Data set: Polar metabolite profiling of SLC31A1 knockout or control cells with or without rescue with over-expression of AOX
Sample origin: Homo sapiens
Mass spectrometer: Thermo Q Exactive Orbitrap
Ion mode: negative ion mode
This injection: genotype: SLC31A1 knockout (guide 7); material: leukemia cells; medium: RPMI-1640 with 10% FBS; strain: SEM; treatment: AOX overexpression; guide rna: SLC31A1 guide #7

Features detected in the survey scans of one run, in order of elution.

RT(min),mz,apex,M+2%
11.13,235.047,2.2e5,-
11.13,422.039,1.4e5,-
11.13,262.026,1.1e5,-
11.13,154.048,8.3e4,-
11.16,336.011,5.0e5,-
11.16,343.033,4.1e5,-
11.16,365.019,1.9e5,-
11.16,119.035,1.4e5,-
11.16,435.116,1.0e5,-
11.16,290.022,9.5e4,-
11.16,87.045,8.7e4,-
11.16,525.056,8.5e4,-
11.16,139.994,7.5e4,-
11.18,291.018,2.6e5,-
11.18,402.013,1.2e6,-
11.18,123.057,9.7e4,-
11.20,265.058,2.8e5,-
11.21,99.009,8.1e5,-
11.21,87.009,5.4e5,-
11.21,112.988,4.2e5,-
11.21,127.999,1.3e5,-
11.21,135.038,1.1e5,-
11.21,336.078,1.0e5,-
11.21,239.005,9.4e4,-
11.21,172.959,8.2e4,-
11.23,197.978,2.9e5,-
11.23,153.991,2.3e5,-
11.23,198.000,1.3e5,-
11.23,231.052,7.7e4,-
11.25,365.038,2.7e5,-
11.25,495.046,1.2e5,-
11.26,483.046,5.4e5,-
11.26,339.059,4.5e5,-
11.26,291.054,1.9e5,-
11.26,168.982,1.8e5,-
11.26,395.029,1.7e5,-
11.26,482.049,1.3e5,-
11.26,78.959,1.3e5,-
11.26,185.987,1.3e5,-
11.26,286.030,1.1e5,-
11.26,292.069,1.1e5,-
11.26,179.021,1.1e5,-
11.26,541.088,1.1e5,-
11.26,188.021,9.3e4,-
11.26,264.074,9.1e4,-
11.28,441.091,7.4e4,-
11.28,154.004,2.2e5,-
11.28,170.010,1.1e5,-
11.28,744.090,1.0e5,-
11.28,149.046,9.2e4,-
11.28,152.036,8.1e4,-
11.31,285.027,7.1e5,-
11.31,424.044,7.1e5,-
11.31,193.036,3.6e5,-
11.31,439.036,2.4e5,-
11.31,426.072,1.4e5,-
11.31,157.015,1.3e5,-
11.31,241.037,1.1e5,-
11.31,336.028,1.0e5,-
11.31,441.001,8.4e4,-
11.31,353.055,8.3e4,-
11.31,171.031,7.9e4,-
11.33,337.024,3.7e5,-
11.33,485.061,3.4e5,5
11.33,417.054,1.5e5,-
11.33,484.065,9.5e4,-
11.33,497.061,8.8e4,-
11.33,371.540,9.3e4,-
11.33,154.006,8.0e4,-
11.35,443.015,1.3e5,-
11.36,87.009,8.7e5,-
11.36,126.020,1.7e5,-
11.36,439.025,1.1e5,-
11.36,168.985,9.3e4,-
11.36,164.985,8.5e4,-
11.38,441.052,3.4e5,-
11.38,380.054,2.5e5,-
11.38,345.060,2.2e5,-
11.38,643.122,8.7e4,-
11.38,304.997,1.6e6,-
11.38,306.017,1.6e6,-
11.38,409.101,1.3e6,4
11.38,381.050,1.1e6,-
11.38,100.988,7.1e5,-
11.38,88.985,6.3e5,-
11.38,426.060,6.3e5,-
11.38,362.086,4.4e5,-
11.38,263.023,4.1e5,-
11.38,233.012,3.9e5,-
11.38,304.001,3.7e5,-
11.38,301.022,3.5e5,-
11.38,365.019,2.9e5,-
11.38,245.031,2.7e5,-
11.38,221.939,2.6e5,-
11.38,261.007,2.3e5,-
11.38,161.027,2.3e5,-
11.38,336.059,2.2e5,-
11.38,201.041,2.1e5,-
11.38,135.057,1.8e5,-
11.38,338.968,1.7e5,-
11.38,381.080,1.6e5,-
11.38,399.059,1.2e5,-
11.38,148.034,1.2e5,-
11.38,323.008,1.0e5,-
11.38,232.016,1.0e5,-
11.38,250.951,9.8e4,-
11.38,461.096,8.7e4,-
11.38,523.076,8.2e4,-
11.38,318.981,7.8e4,-
11.38,301.070,7.6e4,-
11.41,128.969,7.4e5,20
11.41,322.972,3.7e5,-
11.41,200.954,3.0e5,-
11.41,89.010,3.0e5,-
11.41,410.992,2.2e5,-
11.41,215.057,1.8e5,-
11.41,165.035,1.7e5,-
11.41,418.961,1.6e5,-
11.41,186.966,1.5e5,-
11.41,254.992,1.5e5,-
11.41,201.053,1.0e5,-
11.41,165.032,9.6e4,-
11.41,269.016,9.2e4,-
11.41,88.979,8.5e4,-
11.41,88.965,7.5e4,-
11.41,296.027,7.5e4,-
11.43,245.012,1.6e5,-
11.43,320.996,1.4e5,-
11.43,277.019,1.3e5,-
11.44,298.918,1.5e6,9
11.44,290.949,6.2e5,13
11.44,132.996,3.2e5,-
11.44,340.984,3.1e5,-
11.44,202.942,2.0e5,-
11.44,467.087,1.5e5,-
11.44,310.051,1.1e5,-
11.44,150.952,8.1e4,-
11.44,531.035,7.9e4,-
11.44,278.017,7.5e4,-
11.46,88.966,3.0e5,-
11.46,204.981,2.6e5,-
11.46,235.028,2.4e5,-
11.46,197.913,1.4e5,-
11.46,375.059,1.3e5,-
11.46,154.948,1.2e5,-
11.46,222.945,1.1e5,-
11.46,88.996,1.0e5,-
11.46,226.933,9.7e4,-
11.46,153.946,8.8e4,-
11.46,244.016,8.4e4,-
11.49,99.009,7.3e5,-
11.49,409.045,3.8e5,-
11.49,321.010,3.1e5,-
11.49,153.991,2.0e5,-
11.49,235.011,1.6e5,-
11.49,305.064,1.5e5,-
11.49,408.048,1.1e5,-
11.49,149.955,8.9e4,-
11.49,262.026,8.9e4,-
11.49,397.044,7.8e4,-
11.49,98.490,7.8e4,-
11.51,205.000,8.6e5,-
11.51,364.054,1.9e5,-
11.51,155.036,1.5e5,-
11.51,78.959,1.1e5,-
11.51,143.036,1.0e5,-
11.51,138.002,9.6e4,-
11.51,87.045,8.9e4,-
11.51,84.009,8.3e4,-
11.51,204.024,7.6e4,-
11.53,423.025,8.8e5,-
11.53,364.993,4.9e5,-
11.53,379.035,3.8e5,-
11.53,350.978,2.5e5,-
11.53,260.994,2.4e5,-
11.53,422.028,2.2e5,-
11.53,335.009,1.5e5,-
11.53,378.038,7.8e4,-
11.54,110.970,3.3e5,-
11.54,200.966,2.4e5,-
11.54,273.007,2.1e5,-
11.54,588.078,2.1e5,-
11.54,357.048,1.3e5,-
11.54,209.977,1.0e5,-
11.54,185.010,7.8e4,-
11.54,259.009,7.7e4,-
11.54,185.083,7.5e4,-
11.56,203.021,9.0e5,-
11.56,112.988,3.6e5,-
11.56,210.973,2.9e5,-
11.56,154.003,1.5e5,-
11.56,538.087,1.3e5,-
11.56,231.052,1.2e5,-
11.56,157.088,8.6e4,-
11.59,89.011,1.5e5,-
11.59,197.975,1.5e5,-
11.61,288.951,2.0e5,-
11.61,128.036,1.0e6,-
11.61,425.096,4.1e5,4
11.61,617.158,2.8e5,13
